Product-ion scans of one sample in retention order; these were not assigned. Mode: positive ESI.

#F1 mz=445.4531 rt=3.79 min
# tall [> 20 %]
133.0782; 145.0581; 177.0744; 189.0015; 195.0637; 207.1263; 215.0567; 239.1684; 251.0840; 295.0857; 339.1434; 357.1895; 401.1633; 427.1855

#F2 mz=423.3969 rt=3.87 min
# tall [> 20 %]
157.0220; 170.0758; 278.9594; 317.1418; 336.0291; 363.0620; 370.8976; 379.1178; 380.1277; 380.7410; 381.1472; 404.1030; 405.3225; 413.2096

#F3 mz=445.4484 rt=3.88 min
# medium [5–20 %]
195.0829
# tall [> 20 %]
133.0743; 145.0485; 177.0682; 189.0468; 207.0390; 215.0843; 239.0848; 251.0822; 295.1242; 339.1224; 357.1597; 401.1714; 427.1842

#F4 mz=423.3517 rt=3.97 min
# tall [> 20 %]
211.1467; 228.9592; 277.9594; 288.0219; 314.0843; 331.9906; 335.0697; 364.0540; 367.3972; 377.1116; 379.2133; 387.0019; 404.0884; 405.2726

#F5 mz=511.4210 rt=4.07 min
# medium [5–20 %]
305.1391; 362.1654; 379.1641; 380.0304; 405.2000; 421.2093; 465.1623; 468.1848
# tall [> 20 %]
423.2294; 449.1730; 467.1879; 491.2004; 492.2849; 493.1756

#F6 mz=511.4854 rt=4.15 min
# medium [5–20 %]
199.0529; 257.1783; 272.8971; 301.0530; 361.9598; 379.2718; 380.1938; 405.1781; 424.1859; 475.0845; 492.2111
# tall [> 20 %]
449.2424; 450.0844; 467.2137

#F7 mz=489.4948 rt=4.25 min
# tall [> 20 %]
145.0900; 177.0353; 189.0921; 195.0492; 215.0800; 221.0891; 233.0875; 239.1108; 283.1218; 295.0665; 339.1270; 383.1678; 401.1819; 445.2099

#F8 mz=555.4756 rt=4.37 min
# medium [5–20 %]
242.9586; 259.0842; 335.0836; 405.1575; 418.9277; 466.8968; 510.9449; 512.2135; 537.2321
# tall [> 20 %]
424.1785; 493.1139; 508.0858; 511.2071; 538.1160

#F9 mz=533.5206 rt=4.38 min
# medium [5–20 %]
265.1144
# tall [> 20 %]
177.0337; 195.0819; 215.0832; 220.9952; 239.0690; 283.1023; 339.1207; 357.1314; 383.0773; 427.1881; 445.1972; 445.4223; 489.2158

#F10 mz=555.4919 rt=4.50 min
# medium [5–20 %]
301.2514; 406.1856; 409.8349; 423.3329; 449.2192; 453.8976; 467.2336; 485.2717; 494.0364; 518.0842
# tall [> 20 %]
493.1064; 511.2378; 512.2663; 538.2053

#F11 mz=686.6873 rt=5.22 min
# medium [5–20 %]
355.1084; 489.9593; 537.2827; 581.2526; 582.1442; 599.2516; 626.3261; 645.3717; 650.9503; 668.3199; 669.2131
# tall [> 20 %]
354.0764; 625.1951; 643.2501

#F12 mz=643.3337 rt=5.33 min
# tall [> 20 %]
449.0889; 481.1786; 510.1806; 537.2584; 555.2280; 556.2963; 581.2482; 599.2363; 600.2908; 607.0996; 624.3271; 625.2292; 631.1475; 641.1879

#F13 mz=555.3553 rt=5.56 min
# medium [5–20 %]
482.0533
# tall [> 20 %]
354.0647; 370.9496; 421.0435; 439.8656; 467.2962; 491.1739; 494.0993; 511.2162; 513.0837; 535.1677; 536.0934; 537.2161; 538.0076

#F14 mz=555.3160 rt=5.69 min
# tall [> 20 %]
405.0967; 423.1725; 467.1993; 511.2216; 511.6797; 512.0952; 519.0593; 533.0630; 535.8069; 536.1321; 537.1467; 539.0519; 544.5002; 553.2357

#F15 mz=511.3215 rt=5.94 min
# tall [> 20 %]
365.1423; 387.1903; 425.9857; 449.1590; 467.1815; 473.0201; 475.2548; 477.1175; 481.1435; 489.4936; 491.2580; 492.1379; 493.1490; 495.0464

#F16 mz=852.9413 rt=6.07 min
# short [≤ 5 %]
380.2906; 560.2150; 841.0240
# medium [5–20 %]
399.3066; 708.3788
# tall [> 20 %]
398.3276; 706.4158; 707.3979

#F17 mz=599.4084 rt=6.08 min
# tall [> 20 %]
338.0435; 471.0945; 493.1575; 533.9918; 537.2577; 554.9324; 555.1865; 555.3894; 556.1722; 563.4721; 565.2247; 580.2712; 581.0687; 592.3356

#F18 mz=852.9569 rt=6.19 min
# short [≤ 5 %]
380.3683; 560.3385; 561.3719; 788.2552; 789.2820; 789.8792; 831.9721; 833.2231; 850.4682
# medium [5–20 %]
399.3199; 708.4152
# tall [> 20 %]
398.3028; 706.4070; 707.3664

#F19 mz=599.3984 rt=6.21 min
# tall [> 20 %]
456.1725; 493.3158; 513.1301; 536.0432; 537.3007; 555.2264; 556.1792; 562.2781; 579.3445; 580.1068; 581.1949; 581.8182; 582.2156; 583.0476

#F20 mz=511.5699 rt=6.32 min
# medium [5–20 %]
199.0730; 380.0219; 421.3036; 423.2986; 437.0533; 447.1005; 467.3109; 468.3326; 477.2057; 492.1066
# tall [> 20 %]
403.1373; 493.1284; 494.1717; 495.2180

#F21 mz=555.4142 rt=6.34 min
# tall [> 20 %]
353.7734; 435.8981; 449.2914; 491.1408; 491.9735; 493.1868; 494.0235; 510.0570; 511.2891; 518.3145; 536.1936; 537.1448; 538.2061; 539.2250

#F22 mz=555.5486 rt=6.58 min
# tall [> 20 %]
417.0002; 442.1104; 443.1187; 487.1258; 491.8893; 495.1185; 497.3588; 508.0789; 511.2799; 516.5855; 524.2675; 536.1440; 537.1160; 539.1392

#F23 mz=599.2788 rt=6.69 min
# tall [> 20 %]
467.0377; 472.9900; 474.0542; 511.1687; 512.2448; 537.1796; 554.9738; 557.1224; 568.1449; 579.2139; 580.2255; 581.1533; 581.5254; 582.1975

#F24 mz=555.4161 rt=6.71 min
# medium [5–20 %]
307.2096; 323.1176; 454.9927; 494.1858; 496.3430; 509.1766; 516.5536
# tall [> 20 %]
441.0432; 491.1825; 492.1068; 511.2077; 536.2394; 537.1500; 538.0205

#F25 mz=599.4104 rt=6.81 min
# medium [5–20 %]
449.4232; 467.2336; 493.2076; 494.1985; 512.1685; 526.9056; 579.2322
# tall [> 20 %]
423.1702; 513.2872; 537.2201; 555.2192; 580.2366; 581.3387; 582.2518

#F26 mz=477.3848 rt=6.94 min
# short [≤ 5 %]
285.1800; 458.2237
# medium [5–20 %]
207.0555; 283.1294; 299.0497; 301.1354; 302.1224; 423.2401; 424.2895; 442.2737; 461.1751
# tall [> 20 %]
441.2563; 459.2473; 460.2554

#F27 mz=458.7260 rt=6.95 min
# medium [5–20 %]
285.1661; 299.1247; 411.2354
# tall [> 20 %]
263.0972; 343.1767; 385.2738; 403.1866; 405.2100; 421.2296; 423.2176; 439.1747; 440.1866; 441.2372; 442.2615

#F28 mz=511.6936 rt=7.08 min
# medium [5–20 %]
317.0495; 329.1198; 385.0976; 443.1258; 451.2306; 467.2285; 483.0649; 491.9270; 494.1377; 495.2360; 501.9925
# tall [> 20 %]
387.1673; 403.1586; 493.1888

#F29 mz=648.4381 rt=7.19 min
# short [≤ 5 %]
320.9550; 348.8816; 441.0368
# medium [5–20 %]
310.9151; 311.9351; 333.9330; 361.9512; 362.9718; 364.9168; 488.9893; 519.9749
# tall [> 20 %]
334.9374; 391.9517; 392.8975

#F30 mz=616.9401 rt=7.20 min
# short [≤ 5 %]
451.2080; 467.1196; 468.0905; 491.1688
# medium [5–20 %]
290.0764; 321.0956
# tall [> 20 %]
320.1140; 465.7168; 466.1609

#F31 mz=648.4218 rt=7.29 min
# short [≤ 5 %]
310.9293; 321.8815; 362.9274; 461.0236
# medium [5–20 %]
283.9965; 333.9272; 334.9553; 351.0950; 361.8946; 488.9735; 521.0347
# tall [> 20 %]
364.9549; 391.9209; 392.9738

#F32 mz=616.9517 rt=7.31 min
# short [≤ 5 %]
319.6833; 465.7136; 468.0891
# medium [5–20 %]
290.0977; 321.0760; 466.1760
# tall [> 20 %]
320.0935

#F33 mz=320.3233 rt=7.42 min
# short [≤ 5 %]
150.1492; 160.9781; 259.2053; 273.2040; 302.1330; 303.1052
# medium [5–20 %]
161.9575; 190.0067; 272.0957; 291.1005; 301.2181
# tall [> 20 %]
290.0754

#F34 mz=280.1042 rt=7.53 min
# short [≤ 5 %]
165.0497; 173.0992; 223.0738; 252.0807
# medium [5–20 %]
109.1097; 123.1007; 147.1063; 148.0874; 153.0760; 161.0758; 182.0210; 243.1638
# tall [> 20 %]
180.0247; 261.1360

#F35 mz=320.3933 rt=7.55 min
# short [≤ 5 %]
149.9075; 162.9185; 201.1356; 241.1170; 246.9910; 301.1674; 302.1387
# medium [5–20 %]
161.9836; 189.9855; 272.1338; 288.9857; 291.0524; 303.1711
# tall [> 20 %]
290.0636

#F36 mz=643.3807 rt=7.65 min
# tall [> 20 %]
318.0645; 328.0649; 331.1846; 348.1056; 349.1444; 511.1716; 580.1710; 596.8040; 599.1852; 600.2322; 607.2164; 624.1068; 625.2652; 626.3043

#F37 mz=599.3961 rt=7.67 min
# tall [> 20 %]
303.0372; 387.2852; 467.1245; 493.1639; 495.1022; 555.1830; 566.0677; 577.7719; 579.9855; 580.2170; 581.1760; 582.0671; 582.9012; 596.1479

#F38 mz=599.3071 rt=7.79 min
# medium [5–20 %]
312.0724; 375.1925; 556.1921; 580.9916
# tall [> 20 %]
395.1704; 495.1370; 538.1183; 539.9241; 555.2283; 563.9691; 579.2288; 580.2090; 581.3068; 582.1147

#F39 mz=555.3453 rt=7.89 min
# tall [> 20 %]
373.1456; 493.2532; 494.1434; 496.0801; 497.2609; 511.2123; 512.2064; 521.2719; 536.0848; 537.4013; 537.9612; 538.2523; 539.2302; 544.0219

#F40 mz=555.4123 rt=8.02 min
# tall [> 20 %]
331.0421; 371.0758; 385.6912; 405.1581; 431.0858; 443.1122; 467.2657; 511.1955; 523.1947; 536.1151; 537.2519; 538.0214; 538.4229; 546.1490

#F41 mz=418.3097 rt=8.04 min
# medium [5–20 %]
330.9948; 367.9285; 399.1307; 400.1395; 403.9286; 410.1555
# tall [> 20 %]
194.0235; 236.0240; 296.0372; 299.0251; 358.1170; 372.1642; 383.2003; 401.1759

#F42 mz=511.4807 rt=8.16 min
# short [≤ 5 %]
267.0282; 366.2285; 369.1520; 383.1696; 387.0416; 455.1640; 492.1790; 493.1650; 494.1203; 494.2862; 495.2121
# medium [5–20 %]
390.0879; 392.0951
# tall [> 20 %]
391.0555

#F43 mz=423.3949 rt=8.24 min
# medium [5–20 %]
223.0114; 251.0436; 281.0473; 297.0529; 307.1819; 358.1786
# tall [> 20 %]
277.1318; 295.1343; 351.0880; 369.1071; 389.2951; 404.1983; 405.2386; 406.3183

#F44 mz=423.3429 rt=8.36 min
# medium [5–20 %]
265.1134; 283.0936; 295.1059; 307.1122; 323.1425; 335.1671; 352.1603; 353.2472; 377.1476; 395.4115; 404.2325; 406.2684
# tall [> 20 %]
351.1652; 405.1675

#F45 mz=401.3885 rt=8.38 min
# short [≤ 5 %]
191.0674; 202.1586; 238.1649; 255.1364; 256.2863; 293.0402; 316.9594
# medium [5–20 %]
129.0488; 328.8715; 382.1021; 383.0934
# tall [> 20 %]
201.0713; 311.1389; 329.1369

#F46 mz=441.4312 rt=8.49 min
# medium [5–20 %]
211.1331; 269.1463; 283.1387; 293.0847; 299.1708; 353.1439; 371.1889; 395.2209; 406.2720; 422.2603
# tall [> 20 %]
267.1606; 405.2548; 423.2493; 424.2538

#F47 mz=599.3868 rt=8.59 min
# tall [> 20 %]
269.1133; 313.1444; 486.1765; 496.2324; 515.1882; 539.1371; 555.2303; 556.3352; 568.5851; 580.7909; 581.1248; 581.9800; 582.1932; 593.0220

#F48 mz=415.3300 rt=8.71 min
# short [≤ 5 %]
295.1422
# medium [5–20 %]
120.0511; 127.0276; 133.1021; 151.0097; 247.0077; 258.9870; 279.1097; 294.9574; 396.9817; 397.2175; 398.2308; 408.0218
# tall [> 20 %]
119.0709

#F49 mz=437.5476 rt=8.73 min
# medium [5–20 %]
199.0931; 251.1025; 293.1953; 295.0837; 304.1902; 335.1412; 353.2294; 379.1346; 403.2177; 407.2529; 419.2302; 420.2162
# tall [> 20 %]
303.0929; 421.1851

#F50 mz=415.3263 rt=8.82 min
# medium [5–20 %]
117.1147; 127.0034; 133.0508; 151.0739; 258.9536; 279.0752; 295.0053; 300.9686; 387.0862; 395.1963; 395.9891; 396.1741
# tall [> 20 %]
119.0710; 397.1589

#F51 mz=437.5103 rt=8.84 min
# tall [> 20 %]
267.1783; 280.0838; 281.0680; 283.1874; 303.0729; 373.0914; 375.1504; 377.8867; 391.1714; 392.1295; 418.1802; 419.1975; 421.2226; 428.6798

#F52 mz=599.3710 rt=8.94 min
# medium [5–20 %]
516.9845; 563.3289
# tall [> 20 %]
425.2705; 479.1920; 511.1300; 522.9878; 541.1855; 555.1862; 555.3781; 574.1140; 579.3627; 580.1901; 581.2764; 582.1570

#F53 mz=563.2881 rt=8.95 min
# short [≤ 5 %]
405.2546; 447.2805; 517.5468; 521.0938; 547.1317
# medium [5–20 %]
465.2076; 491.1407; 526.1982; 527.0684; 544.1997; 545.0721; 546.3164
# tall [> 20 %]
519.2024; 520.2089

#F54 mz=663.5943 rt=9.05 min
# medium [5–20 %]
369.1155; 383.4729; 405.6662; 406.3831; 607.1841; 632.3038
# tall [> 20 %]
333.2199; 351.1249; 405.2013; 509.1484; 539.2255; 540.2731; 645.4014; 647.3253

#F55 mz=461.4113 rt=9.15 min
# short [≤ 5 %]
189.0734; 283.1559; 383.2638; 407.2352; 442.2646; 443.9040; 445.1507
# medium [5–20 %]
207.0631; 285.1970; 299.1356; 426.2475
# tall [> 20 %]
425.2923; 443.2856; 444.2712

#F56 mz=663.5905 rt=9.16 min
# tall [> 20 %]
263.0342; 332.1842; 351.1843; 455.1833; 482.3269; 495.2312; 551.3403; 571.3365; 607.2831; 628.1747; 632.1844; 644.2866; 645.2984; 646.1840

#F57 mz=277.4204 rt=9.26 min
# medium [5–20 %]
121.1167; 147.0753; 149.0549
# tall [> 20 %]
161.0685; 171.0911; 175.1036; 189.1012; 193.1664; 207.0886; 217.1941; 221.0907; 231.1459; 241.1594; 259.1539

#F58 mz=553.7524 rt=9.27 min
# medium [5–20 %]
277.1747; 399.2797; 400.3446; 425.2746; 429.3969; 451.3188; 535.5154; 536.2946
# tall [> 20 %]
411.3036; 439.3229; 499.3573; 517.3657; 518.2786; 535.3398

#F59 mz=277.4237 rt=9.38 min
# medium [5–20 %]
135.1393; 161.0830; 163.0741; 175.0750; 189.0531
# tall [> 20 %]
121.1181; 147.1190; 171.0822; 207.1264; 217.1410; 221.0844; 231.1545; 241.1391; 259.1521

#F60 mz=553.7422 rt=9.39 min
# medium [5–20 %]
393.2477; 411.1361; 439.3735; 467.1357; 518.3313; 520.0889; 537.4214
# tall [> 20 %]
399.3078; 412.2948; 511.3103; 517.3599; 534.2517; 535.2576; 536.3217

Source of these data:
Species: Fungi
Instrument: amaZon X
Preparation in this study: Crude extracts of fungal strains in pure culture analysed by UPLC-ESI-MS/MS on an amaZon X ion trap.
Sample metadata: method: UPLC-ESI-MS/MS, amaZon X; material: crude extract of pure fungal culture; setting: root endosphere isolate
Data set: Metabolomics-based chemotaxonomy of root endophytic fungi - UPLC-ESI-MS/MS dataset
